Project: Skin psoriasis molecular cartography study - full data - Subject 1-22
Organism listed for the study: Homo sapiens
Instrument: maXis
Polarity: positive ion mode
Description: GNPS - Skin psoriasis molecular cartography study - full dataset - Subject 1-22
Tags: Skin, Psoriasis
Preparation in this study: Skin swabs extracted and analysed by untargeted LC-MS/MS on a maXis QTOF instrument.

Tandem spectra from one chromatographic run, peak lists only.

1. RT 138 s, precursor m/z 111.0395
strong (>30%): 98.5134 99.0126 99.5276 108.5336
medium (5-30%): 88.8154 90.5266 96.0096 97.5306 107.5157 108.5136

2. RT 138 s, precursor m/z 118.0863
strong (>30%): 118.0866
medium (5-30%): 102.0563

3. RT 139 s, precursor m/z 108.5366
strong (>30%): 98.5122
medium (5-30%): 90.1241 90.9470 98.5325

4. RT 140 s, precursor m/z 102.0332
strong (>30%): 88.0223 97.0283

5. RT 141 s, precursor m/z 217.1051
strong (>30%): 127.0762 143.1045 155.0713 171.1349 217.1057
medium (5-30%): 99.1076 173.0804 174.0810 176.9384 183.0996 199.0928 200.0111

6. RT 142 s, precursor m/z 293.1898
strong (>30%): 102.0985 160.0645 161.0973 163.0460 183.0781 183.1695 193.1438 202.1083 203.1100 205.9787 217.1184 233.0727 234.2426 269.0921 274.1211 275.2743

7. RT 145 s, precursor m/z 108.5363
strong (>30%): 98.5133
medium (5-30%): 90.9470 97.5149 99.5990 100.2170
weak (<5%): 98.7517

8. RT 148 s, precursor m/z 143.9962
strong (>30%): 83.0209 111.0401 115.0879 116.9572 121.9653 143.9953
medium (5-30%): 126.9484

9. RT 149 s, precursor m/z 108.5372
strong (>30%): 90.9488 98.5114
medium (5-30%): 89.5024

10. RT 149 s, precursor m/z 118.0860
strong (>30%): 118.0850
medium (5-30%): 101.0585

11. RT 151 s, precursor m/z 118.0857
strong (>30%): 99.0403 118.0858

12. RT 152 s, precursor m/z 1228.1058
strong (>30%): 238.0783 307.1110 922.0115
medium (5-30%): 169.0582 220.0783 239.0838 341.9349 384.1781 482.8163 554.9736 690.1255 789.9927 884.5452 922.0736 922.2340 946.3447 991.9212 1128.0668

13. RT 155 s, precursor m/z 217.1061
strong (>30%): 101.0586 217.1043
medium (5-30%): 89.0591 97.1031 105.0278 111.0422 125.0939 137.0929 173.0804 174.0888 199.1208 201.1513

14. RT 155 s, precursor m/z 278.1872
strong (>30%): 80.9455 91.0550 105.0685 107.0750 115.0751 117.0712 123.0766 149.0290 151.0917 179.0815 181.1224 203.0845 207.0614 213.0803 235.1135 239.0929 239.9482
medium (5-30%): 194.9186

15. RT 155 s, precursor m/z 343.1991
strong (>30%): 105.0339 186.1193 195.0935 202.1026 297.1716 310.8027 327.0470 343.1967
medium (5-30%): 163.0739 164.0859 247.1362 295.9187 300.9153 322.9364 325.0154 341.2035 341.2622 341.2990

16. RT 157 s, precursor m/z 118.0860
strong (>30%): 118.0876
medium (5-30%): 99.9465

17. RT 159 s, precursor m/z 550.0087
strong (>30%): 115.9569 131.9719 132.9878 133.9708 223.0876 247.9274 267.0934 268.0201 268.9844 290.8655 307.1023 409.1538 442.9714 470.9904 526.9983 527.4761 533.3043 540.5039

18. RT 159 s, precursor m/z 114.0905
strong (>30%): 82.5344 114.0922

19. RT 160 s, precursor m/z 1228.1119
strong (>30%): 307.1124 922.0040 924.0122
medium (5-30%): 220.0693 238.0845 308.1179 648.9175 682.8643 692.7388 864.4924 872.9473 873.1529 876.9106 922.9986 924.0223 924.0466 927.6567 1003.7136

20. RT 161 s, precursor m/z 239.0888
strong (>30%): 105.0339 107.0853 166.8605 216.0623 222.1534 223.1144 239.0912
medium (5-30%): 163.0797 181.0181 194.0287 221.1145 223.7830

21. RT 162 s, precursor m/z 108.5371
strong (>30%): 98.0102 98.0339 99.1036 100.1334

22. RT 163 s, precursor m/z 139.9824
strong (>30%): 111.0421 116.9679 117.9634 139.9828
medium (5-30%): 84.9630 108.0295

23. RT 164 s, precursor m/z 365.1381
strong (>30%): 173.1484 175.1553 203.0703 220.0693 270.0418 292.9918 307.1058 365.1336
medium (5-30%): 258.8729 339.2161

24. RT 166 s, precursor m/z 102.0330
strong (>30%): 88.0231
medium (5-30%): 79.0159 82.0222 97.0267 98.0299 100.0439

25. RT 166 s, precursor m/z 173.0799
strong (>30%): 96.0520 135.9246 143.0331 155.0712 173.0790
medium (5-30%): 130.0424 148.9732 150.0111

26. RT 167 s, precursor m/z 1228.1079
strong (>30%): 220.0677 307.1122 308.1171 922.0136 923.0145
medium (5-30%): 175.0449 238.0746 240.0899 545.9576 577.0975 677.9511 678.0054 678.9426 753.6926 760.9741 782.9567 789.9672 921.6661

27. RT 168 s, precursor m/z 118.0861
strong (>30%): 118.0861
weak (<5%): 112.4333

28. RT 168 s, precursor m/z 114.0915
strong (>30%): 114.0918
medium (5-30%): 101.5228

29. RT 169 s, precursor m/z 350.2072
strong (>30%): 143.0998 170.1585 216.1208 222.0646 250.1771 260.0355 307.1209 317.2000 324.2348 350.2031
medium (5-30%): 146.0495 212.9876 220.0663 222.7672 294.2115 302.1997 308.1102 331.2128

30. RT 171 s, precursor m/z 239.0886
strong (>30%): 239.0894
medium (5-30%): 127.0425 133.0819 169.0416 170.0469 175.0422 177.1156 185.8726 195.1240 196.1250 196.9890 203.1412 218.0715
weak (<5%): 169.0607 169.1537

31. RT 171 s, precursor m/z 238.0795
strong (>30%): 127.0358 169.0481 177.0045 179.0655 196.9862 197.0839 204.1000 217.0013 219.1090 221.1293 221.1559 238.0802
medium (5-30%): 123.0832 169.0762 186.9420

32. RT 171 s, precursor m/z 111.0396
strong (>30%): 87.0018 97.0267 97.0423 99.0125 99.9504 111.0421

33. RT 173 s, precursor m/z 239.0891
strong (>30%): 239.0899
medium (5-30%): 90.0637 105.0359 133.0887 137.9624 163.0724 169.0528 214.9560
weak (<5%): 179.1186 221.0789 232.9572

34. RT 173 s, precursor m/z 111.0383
strong (>30%): 74.9751 77.9984 88.0190 91.0265 93.0002 96.0091 97.0317 99.0118
medium (5-30%): 108.8907

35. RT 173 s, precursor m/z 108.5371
strong (>30%): 97.5149 98.0102 98.5110
medium (5-30%): 98.8089 99.0759 99.4383

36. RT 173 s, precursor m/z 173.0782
strong (>30%): 78.8752 113.0961 114.0877 131.0736 150.0110 157.0854 173.0794
medium (5-30%): 101.9538 127.1119 145.0851 155.1083

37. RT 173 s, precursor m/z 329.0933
strong (>30%): 81.0690 123.1250 143.0949 149.0586 178.9617 190.1218 216.1205 228.1217 250.1453 256.8203 261.8399 267.9973 321.2024 327.2374

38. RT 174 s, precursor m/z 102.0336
strong (>30%): 88.0254
medium (5-30%): 79.0165 84.9612 87.0278 95.0920 97.0286

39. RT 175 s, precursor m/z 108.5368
strong (>30%): 97.4835 98.5131
medium (5-30%): 86.0089 86.5647 86.6591 87.0037 96.1066 97.4619 97.5149 100.2568 100.2966

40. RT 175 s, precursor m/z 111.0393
strong (>30%): 82.9431 87.0047 88.0238 96.0073 97.0287 97.9965 99.0124 100.0121
medium (5-30%): 98.0162 102.9116

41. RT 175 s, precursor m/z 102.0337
strong (>30%): 79.0184 88.0216 97.0287 100.0360
medium (5-30%): 88.1049

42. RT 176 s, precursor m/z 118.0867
strong (>30%): 118.0861
medium (5-30%): 108.0110

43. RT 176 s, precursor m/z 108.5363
strong (>30%): 86.5074 90.9451 97.5150 98.5122
medium (5-30%): 87.0037 98.6036 99.7816 99.8134

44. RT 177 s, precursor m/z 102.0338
strong (>30%): 79.0161 88.0221 89.0235 100.0340

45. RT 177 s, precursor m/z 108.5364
strong (>30%): 87.0064 97.5139 98.5114
medium (5-30%): 100.1533

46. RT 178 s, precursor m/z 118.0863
strong (>30%): 118.0874
medium (5-30%): 116.9637 117.0196 117.0691 117.8922

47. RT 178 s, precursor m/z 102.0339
strong (>30%): 79.0166 88.0227
medium (5-30%): 93.8630 97.0287

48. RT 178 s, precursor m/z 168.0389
strong (>30%): 130.9644 132.8893 143.9929 147.0408 149.0436 151.0330
medium (5-30%): 82.0259 133.0268 149.9429 150.0501 151.0110

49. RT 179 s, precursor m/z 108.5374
strong (>30%): 87.0018 98.5111 107.0236
medium (5-30%): 90.9489

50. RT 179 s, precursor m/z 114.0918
strong (>30%): 114.0913
medium (5-30%): 97.0620

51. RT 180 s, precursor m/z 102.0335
strong (>30%): 79.0208 88.0244 97.0275 98.0083

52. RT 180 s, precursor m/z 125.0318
strong (>30%): 104.0461

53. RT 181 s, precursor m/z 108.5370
strong (>30%): 83.9291 87.0055 90.9480 99.9843
medium (5-30%): 87.0445 100.0240

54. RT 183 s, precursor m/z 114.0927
strong (>30%): 114.0952
medium (5-30%): 98.5148 99.4463 111.4322
weak (<5%): 89.3821

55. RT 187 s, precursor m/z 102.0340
strong (>30%): 99.5316
medium (5-30%): 82.0907

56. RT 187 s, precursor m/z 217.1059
strong (>30%): 127.0740 217.1069
medium (5-30%): 114.9984 121.0625 173.0910 214.9796

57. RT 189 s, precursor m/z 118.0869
strong (>30%): 118.0859
medium (5-30%): 77.0603

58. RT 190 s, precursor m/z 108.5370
strong (>30%): 86.0071 87.0007 90.9455 98.0123

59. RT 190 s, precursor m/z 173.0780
strong (>30%): 78.0319 137.0999 148.9757 155.1035 173.0804
medium (5-30%): 129.0898 131.0282

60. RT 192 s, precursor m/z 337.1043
strong (>30%): 83.0191 184.1313 240.9964 254.0784 279.1235 308.8922 322.1118 337.1003
medium (5-30%): 306.9143
